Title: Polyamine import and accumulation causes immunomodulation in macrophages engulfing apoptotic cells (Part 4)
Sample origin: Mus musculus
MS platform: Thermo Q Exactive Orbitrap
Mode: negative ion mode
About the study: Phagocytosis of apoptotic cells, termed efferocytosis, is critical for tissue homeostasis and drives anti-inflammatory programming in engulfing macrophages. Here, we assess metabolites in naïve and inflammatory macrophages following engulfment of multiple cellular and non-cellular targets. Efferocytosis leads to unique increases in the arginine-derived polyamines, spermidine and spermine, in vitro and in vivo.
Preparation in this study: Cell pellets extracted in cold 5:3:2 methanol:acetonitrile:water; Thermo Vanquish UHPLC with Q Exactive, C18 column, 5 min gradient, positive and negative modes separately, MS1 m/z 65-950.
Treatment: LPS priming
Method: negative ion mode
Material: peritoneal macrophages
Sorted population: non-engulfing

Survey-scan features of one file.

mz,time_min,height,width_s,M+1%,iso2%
190.954,1.07,1.9e5,36,-,-
103.013,1.17,1.2e6,4,-,-
83.024,1.17,1.7e6,3,-,-
112.984,1.20,3.5e6,2,-,-
83.024,1.21,1.8e6,4,-,-
112.984,1.25,3.5e6,4,-,-
116.927,1.25,2.4e6,17,-,-
103.013,1.25,1.3e6,4,-,-
98.023,1.26,4.1e5,7,-,-
162.967,1.29,1.9e5,42,-,-
112.984,1.31,3.2e6,7,-,-
83.024,1.34,1.7e6,6,-,-
83.023,1.43,1.9e6,2,-,-
141.016,1.44,2.0e6,4,-,-
116.927,1.44,2.6e6,21,-,-
83.023,1.46,2.0e6,3,-,-
83.024,1.50,1.9e6,4,-,-
141.015,1.50,1.7e6,2,-,-
112.984,1.50,2.6e6,3,-,-
94.979,1.50,3.5e5,34,-,-
83.023,1.52,2.0e6,5,-,-
134.893,1.55,2.9e5,14,-,-
83.023,1.58,2.0e6,2,-,-
83.023,1.60,2.1e6,6,-,-
83.023,1.61,1.9e6,3,-,-
115.050,1.61,3.2e5,55,-,-
113.034,1.61,2.6e5,60,5,-
85.003,1.61,2.6e5,51,-,-
74.023,1.63,4.6e5,63,-,-
98.023,1.63,4.4e5,38,-,-
103.013,1.64,1.3e6,4,-,-
112.984,1.66,2.7e6,4,-,-
141.016,1.67,1.7e6,2,-,-
217.002,1.69,2.4e5,16,7,-
174.955,1.69,2.3e5,11,4,-
134.046,1.71,2.3e5,2,-,-
83.023,1.71,2.7e6,3,-,-
68.013,1.71,6.8e5,20,-,-
130.991,1.71,4.6e5,2,-,-
248.960,1.71,2.7e5,4,4,-
180.972,1.71,2.5e5,9,-,-
194.988,1.71,2.2e5,5,-,-
141.016,1.72,4.1e6,3,4,-
127.000,1.72,3.5e6,10,3,-
103.013,1.72,1.9e6,5,-,-
86.023,1.72,6.2e5,64,-,-
95.024,1.72,2.1e5,68,-,-
115.075,1.73,6.6e5,3,7,-
83.023,1.73,2.8e6,3,-,-
149.060,1.73,6.3e5,2,-,-
177.058,1.73,2.5e5,2,-,-
171.102,1.74,4.9e5,3,10,-
244.985,1.74,3.9e5,2,-,-
228.160,1.74,8.2e5,1,-,-
112.984,1.75,5.6e6,6,-,-
103.013,1.75,2.0e6,12,2,-
248.079,1.75,1.5e6,2,24,-
109.039,1.75,1.3e6,5,-,-
124.050,1.75,5.1e5,4,-,-
185.117,1.75,2.8e5,2,10,-
87.044,1.75,2.2e5,79,-,-
106.040,1.76,2.8e6,4,-,-
243.160,1.76,2.0e5,2,-,-
448.306,1.77,1.9e5,2,25,-
112.984,1.78,5.1e6,7,-,-
141.016,1.78,2.8e6,6,-,-
362.969,1.78,3.4e5,2,-,-
318.979,1.78,2.0e5,2,-,-
242.176,1.80,3.7e6,2,14,-
114.935,1.80,3.1e5,8,-,-
299.044,1.80,6.5e5,4,-,-
412.966,1.80,3.3e5,2,-,-
128.034,1.80,2.0e5,66,-,-
106.040,1.81,3.4e6,3,-,-
83.024,1.81,3.2e6,4,3,-
97.039,1.81,7.6e5,36,-,-
240.077,1.81,5.5e5,6,22,4
110.035,1.81,2.4e5,11,-,-
239.077,1.82,8.3e6,6,3,7
285.083,1.82,6.3e6,5,9,7
299.098,1.82,4.5e6,6,10,7
109.039,1.82,1.5e6,15,6,-
121.028,1.82,1.0e6,14,6,-
129.054,1.82,7.7e5,58,-,-
115.039,1.82,6.2e5,33,-,-
124.050,1.82,6.0e5,15,6,-
72.008,1.82,5.4e5,42,-,-
82.039,1.82,5.1e5,16,-,-
99.018,1.82,4.5e5,62,4,-
82.028,1.82,4.3e5,27,5,24
275.054,1.82,3.6e5,6,7,38
123.055,1.82,3.4e5,19,-,-
161.099,1.82,2.9e5,8,8,-
221.067,1.82,2.0e5,6,-,-
142.050,1.82,2.0e5,30,-,-
129.091,1.84,8.2e5,2,7,-
309.153,1.85,1.9e5,3,19,-
297.152,1.86,7.1e6,2,18,4
265.148,1.86,3.1e6,2,13,4
144.044,1.86,3.7e5,2,-,-
202.987,1.86,2.8e5,6,-,-
182.988,1.86,2.6e5,3,-,-
275.168,1.87,4.9e5,2,14,4
188.971,1.87,3.1e5,6,-,-
221.121,1.88,5.5e6,10,7,3
207.105,1.88,1.6e6,10,8,3
125.023,1.88,6.0e5,1,-,-
119.033,1.88,2.4e5,17,-,-
323.168,1.88,2.3e5,3,21,-
311.168,1.88,2.2e7,2,19,4
116.927,1.88,3.4e6,23,-,-
293.177,1.88,8.8e5,3,17,-
153.054,1.88,7.0e5,2,9,-
169.049,1.88,5.6e5,2,6,-
109.028,1.88,4.7e5,2,-,-
117.927,1.88,4.2e5,65,-,-
379.156,1.88,3.7e5,2,19,-
123.901,1.88,2.4e5,3,-,-
124.015,1.88,2.3e5,2,-,-
183.010,1.88,2.2e5,4,-,-
309.174,1.89,4.3e5,2,-,-
83.023,1.89,2.6e6,5,-,-
353.200,1.90,2.0e5,2,15,-
325.184,1.91,1.7e7,2,21,4
393.171,1.91,2.2e5,2,19,-
339.199,1.93,1.3e7,2,21,4
134.893,1.93,1.0e6,3,-,-
136.890,1.93,3.2e5,3,-,-
143.106,1.94,3.3e7,3,8,-
305.215,1.94,3.0e5,3,18,-
211.094,1.94,1.9e5,3,11,-
106.039,1.95,3.8e6,2,-,-
83.023,1.97,2.1e6,3,-,-
351.202,1.97,4.0e5,10,17,-
143.106,1.98,1.1e7,2,-,-
375.293,1.98,8.5e5,14,22,3
106.039,1.99,4.3e6,2,-,-
293.175,2.00,4.1e5,2,19,-
389.309,2.02,1.1e6,61,25,3
239.059,2.02,5.9e5,2,-,-
365.218,2.02,2.0e5,14,20,-
157.122,2.08,1.2e6,2,10,-
106.039,2.11,3.6e6,4,-,-
120.019,2.11,3.6e5,3,-,-
133.051,2.11,2.0e5,13,-,-
107.035,2.16,6.7e5,5,-,-
106.039,2.17,5.3e6,2,-,-
108.019,2.17,3.5e5,6,-,-
106.039,2.23,8.2e6,3,-,-
73.015,2.23,2.1e5,14,-,-
124.014,2.24,3.6e5,10,-,-
80.000,2.24,3.2e5,20,3,3
120.019,2.25,7.4e5,8,-,-
107.035,2.25,1.7e6,5,-,-
109.039,2.25,5.3e5,8,-,-
83.023,2.27,3.0e6,10,-,-
106.039,2.28,1.3e7,2,6,-
120.019,2.28,7.5e5,3,-,-
107.035,2.29,2.5e6,2,-,-
108.019,2.29,4.7e5,7,-,-
116.927,2.31,3.0e6,8,-,-
145.051,2.31,9.2e5,7,-,-
134.035,2.31,4.3e5,10,-,-
108.019,2.32,5.1e5,8,-,-
106.039,2.35,1.8e7,5,6,-
107.035,2.35,3.4e6,5,-,-
83.023,2.35,3.4e6,2,-,-
116.927,2.35,3.2e6,4,-,-
130.040,2.38,6.2e5,11,-,-
106.039,2.40,1.8e7,2,6,-
118.040,2.41,6.2e5,16,-,-
83.023,2.41,3.8e6,5,-,-
145.051,2.41,1.2e6,7,-,-
65.013,2.41,5.0e5,23,-,-
108.019,2.44,4.7e5,2,-,-
106.039,2.46,1.8e7,2,7,-
83.023,2.46,3.6e6,2,-,-
107.035,2.46,3.5e6,2,-,-
145.051,2.46,1.2e6,2,-,-
147.066,2.48,3.3e5,92,-,-
106.039,2.54,1.8e7,1,-,-
107.035,2.54,3.3e6,3,-,-
171.066,2.54,2.6e5,92,-,-
106.039,2.55,1.9e7,3,-,-
83.023,2.56,4.1e6,3,-,-
227.201,2.56,4.0e5,2,13,-
83.023,2.58,3.6e6,3,-,-
107.043,2.59,1.2e6,10,-,-
91.029,2.59,4.8e5,25,-,-
83.023,2.61,4.0e6,5,-,-
106.039,2.63,2.0e7,5,-,-
253.217,2.63,2.3e5,2,16,-
145.051,2.64,1.3e6,15,-,-
279.232,2.65,4.6e5,2,20,-
106.039,2.69,1.7e7,4,-,-
83.024,2.69,3.5e6,2,-,-
108.019,2.72,4.9e5,6,-,-
83.023,2.74,3.7e6,2,-,-
106.039,2.75,1.7e7,4,-,-
107.035,2.75,3.3e6,5,-,-
109.039,2.75,9.2e5,47,-,-
124.050,2.75,5.1e5,19,-,-
106.039,2.79,1.8e7,2,6,-
145.051,2.79,1.2e6,4,-,-
83.023,2.80,4.4e6,4,-,-
107.035,2.80,3.5e6,2,-,-
120.019,2.82,4.8e5,4,-,-
106.039,2.83,1.9e7,2,-,-
118.040,2.83,6.8e5,22,-,-
83.023,2.86,3.6e6,3,-,-
83.023,2.89,3.5e6,2,-,-
145.051,2.89,1.2e6,5,-,-
93.008,2.89,4.9e5,46,-,-
134.035,2.90,5.7e5,36,-,-
120.019,2.90,5.7e5,3,-,-
80.000,2.91,2.9e5,28,-,-
107.035,2.92,3.6e6,3,-,-
106.039,2.94,2.3e7,5,6,-
255.232,2.94,1.2e7,2,17,1
116.927,2.94,4.5e6,44,-,-
145.051,2.94,1.5e6,4,-,-
92.024,2.94,1.0e6,50,-,-
133.051,2.94,9.0e5,57,-,-
130.040,2.94,8.2e5,55,-,-
121.050,2.94,8.2e5,89,-,-
118.040,2.94,7.2e5,5,-,-
120.019,2.94,6.8e5,4,-,-
134.035,2.94,6.4e5,12,-,-
108.019,2.94,6.1e5,14,-,-
116.024,2.94,5.2e5,52,-,-
186.077,2.94,3.0e5,91,-,-
585.528,2.94,3.0e5,3,39,9
511.472,2.94,2.3e5,2,35,-
301.238,2.94,2.0e5,2,18,-
107.035,2.96,4.3e6,1,-,-
83.023,2.97,4.3e6,6,-,-
80.000,2.97,3.9e5,5,-,-
107.043,2.97,1.3e6,1,2,-
281.248,2.97,8.9e5,2,19,-
145.051,3.01,1.3e6,5,-,-
107.035,3.02,4.2e6,4,-,-
118.040,3.02,6.4e5,7,-,-
120.019,3.02,7.4e5,3,-,-
106.039,3.03,1.9e7,2,6,-
120.019,3.04,7.5e5,2,-,-
107.035,3.05,4.3e6,2,-,-
83.023,3.05,4.3e6,2,-,-
65.013,3.05,5.7e5,32,-,-
108.019,3.05,5.4e5,5,-,-
99.018,3.05,6.0e5,59,-,-
83.023,3.06,4.3e6,2,-,-
106.039,3.08,2.0e7,3,6,-
107.035,3.08,4.6e6,3,-,-
83.023,3.09,4.5e6,3,-,-
120.019,3.12,6.6e5,4,-,-
83.023,3.13,4.7e6,2,-,-
65.013,3.13,5.7e5,5,-,-
92.024,3.13,1.0e6,11,-,-
82.028,3.13,3.9e5,61,-,-
116.927,3.14,4.0e6,3,-,-
145.051,3.15,1.4e6,8,-,-
120.019,3.15,7.1e5,2,-,-
134.035,3.15,5.9e5,3,-,-
99.018,3.18,6.2e5,6,-,-
106.039,3.21,2.2e7,2,6,-
107.035,3.21,4.9e6,5,-,-
145.051,3.21,1.5e6,4,-,-
108.019,3.21,6.3e5,8,-,-
116.024,3.21,4.9e5,9,-,-
145.051,3.24,1.3e6,2,-,-
120.019,3.25,8.1e5,6,-,-
65.013,3.25,6.4e5,8,-,-
66.008,3.26,3.5e5,65,-,-
106.039,3.28,2.1e7,4,-,-
107.035,3.28,4.6e6,3,-,-
99.018,3.28,6.3e5,9,-,-
106.039,3.31,2.0e7,2,6,-
65.013,3.32,6.3e5,4,-,-
83.024,3.33,4.4e6,2,-,-
107.035,3.34,4.7e6,4,-,-
107.035,3.36,4.2e6,1,-,-
83.023,3.41,4.9e6,6,-,-
120.019,3.41,7.8e5,8,-,-
106.039,3.41,2.2e7,1,6,-
107.035,3.41,4.8e6,3,-,-
106.039,3.43,2.2e7,3,-,-
83.023,3.43,4.9e6,5,-,-
107.035,3.45,5.0e6,3,-,-
133.051,3.45,8.2e5,16,-,-
108.019,3.45,7.0e5,19,-,-
283.264,3.46,7.3e6,3,20,2
83.023,3.47,4.6e6,3,-,-
83.023,3.51,5.5e6,1,-,-
120.019,3.51,8.5e5,6,-,-
118.040,3.51,7.6e5,27,-,-
213.088,3.51,1.9e5,88,-,-
106.039,3.52,2.3e7,1,6,-
83.023,3.52,5.2e6,1,-,-
158.046,3.52,2.3e5,86,-,-
83.023,3.54,5.1e6,2,-,-
106.039,3.55,2.4e7,3,6,-
107.035,3.55,5.4e6,6,-,-
145.051,3.55,1.6e6,12,-,-
83.024,3.56,5.2e6,2,-,-
134.035,3.58,7.2e5,25,-,-
131.035,3.58,1.6e6,58,6,-
120.019,3.58,9.6e5,12,-,-
120.055,3.58,8.9e5,92,-,-
122.034,3.58,8.8e5,93,-,-
100.998,3.58,8.8e5,56,-,-
93.008,3.58,8.5e5,48,-,-
69.008,3.58,7.2e5,51,-,-
80.000,3.58,5.3e5,44,-,-
118.003,3.58,5.3e5,47,-,-
107.024,3.58,4.4e5,88,-,-
94.003,3.58,4.0e5,52,-,-
124.014,3.58,3.9e5,55,-,-
117.019,3.58,3.9e5,55,-,-
97.003,3.58,3.3e5,53,-,-
108.038,3.58,2.6e5,54,-,-
132.019,3.58,2.5e5,55,-,-
109.003,3.58,2.2e5,53,-,-
104.024,3.58,2.2e5,90,-,-
121.027,3.58,2.2e5,55,-,-
161.046,3.58,2.0e5,92,-,-
121.998,3.58,2.0e5,53,-,-
106.039,3.59,2.4e7,6,-,-
130.040,3.59,8.0e5,24,-,-
118.040,3.59,7.4e5,13,7,8
116.024,3.59,5.7e5,26,7,-
157.051,3.59,5.0e5,89,-,-
146.035,3.59,2.5e5,83,-,-
147.030,3.59,2.5e5,58,-,-
134.058,3.59,2.0e5,53,-,-
134.035,3.59,7.0e5,2,-,-
83.023,3.60,5.1e6,1,-,-
159.030,3.60,1.9e5,57,-,-
117.927,3.61,7.0e5,46,-,-
119.024,3.61,2.3e5,58,-,-
83.023,3.62,5.0e6,1,-,-
82.028,3.62,4.0e5,24,-,-
65.013,3.62,7.1e5,18,-,-
91.029,3.62,5.4e5,68,-,-
73.015,3.62,4.0e5,33,-,-
108.055,3.62,2.0e5,60,7,-
82.028,3.66,4.0e5,4,-,-
141.019,3.68,2.1e5,39,12,-
90.008,3.69,7.4e5,53,4,-
65.013,3.69,6.9e5,3,-,-
66.008,3.69,4.3e5,24,-,-
65.997,3.69,4.1e5,88,5,-
83.023,3.72,6.0e6,7,-,-
134.035,3.72,7.1e5,7,-,-
172.062,3.72,4.3e5,87,-,-
106.039,3.72,2.6e7,4,6,-
107.035,3.72,5.6e6,3,-,-
145.051,3.72,1.7e6,10,7,-
135.030,3.72,2.4e5,87,-,-
133.051,3.73,9.0e5,18,-,-
110.034,3.73,4.7e5,90,4,-
159.066,3.73,2.9e5,92,-,-
116.927,3.74,2.0e7,4,0,1
117.927,3.74,2.3e6,4,6,-
114.933,3.74,8.8e5,3,-,-
158.938,3.74,4.4e5,10,-,-
163.061,3.74,3.9e5,88,7,-
149.046,3.74,2.3e5,89,-,-
106.039,3.74,2.3e7,2,-,-
134.893,3.75,1.4e6,1,-,-
132.055,3.75,8.0e5,92,-,-
118.040,3.75,5.6e5,2,-,-
136.890,3.75,3.9e5,1,-,-
123.901,3.75,1.0e6,1,-,-
136.050,3.75,3.7e5,92,-,-
148.050,3.75,3.1e5,91,-,-
88.002,3.75,3.0e5,2,-,-
150.066,3.75,2.6e5,4,-,-
138.066,3.75,2.0e5,26,-,-
173.081,3.76,2.5e5,3,-,-
102.955,3.76,2.3e5,2,-,-
818.591,3.76,2.1e5,3,38,13
141.015,3.77,1.1e7,1,4,-
127.000,3.77,3.5e6,1,3,-
194.973,3.77,6.3e5,2,7,48
115.919,3.77,4.5e5,2,10,-
180.956,3.77,2.7e5,2,-,-
123.901,3.77,6.4e6,1,1,76
214.832,3.77,3.6e6,1,-,-
212.834,3.77,2.9e6,1,-,-
217.002,3.77,2.4e6,1,6,-
132.866,3.77,1.6e6,2,-,-
223.797,3.77,1.6e6,1,-,-
134.864,3.77,1.5e6,2,-,-
216.830,3.77,1.4e6,1,-,-
221.800,3.77,1.0e6,1,-,-
127.896,3.77,9.4e5,2,-,-
202.986,3.77,9.3e5,1,5,-
225.795,3.77,8.2e5,1,-,-
147.945,3.77,7.8e5,2,-,-
234.975,3.77,5.7e5,1,-,-
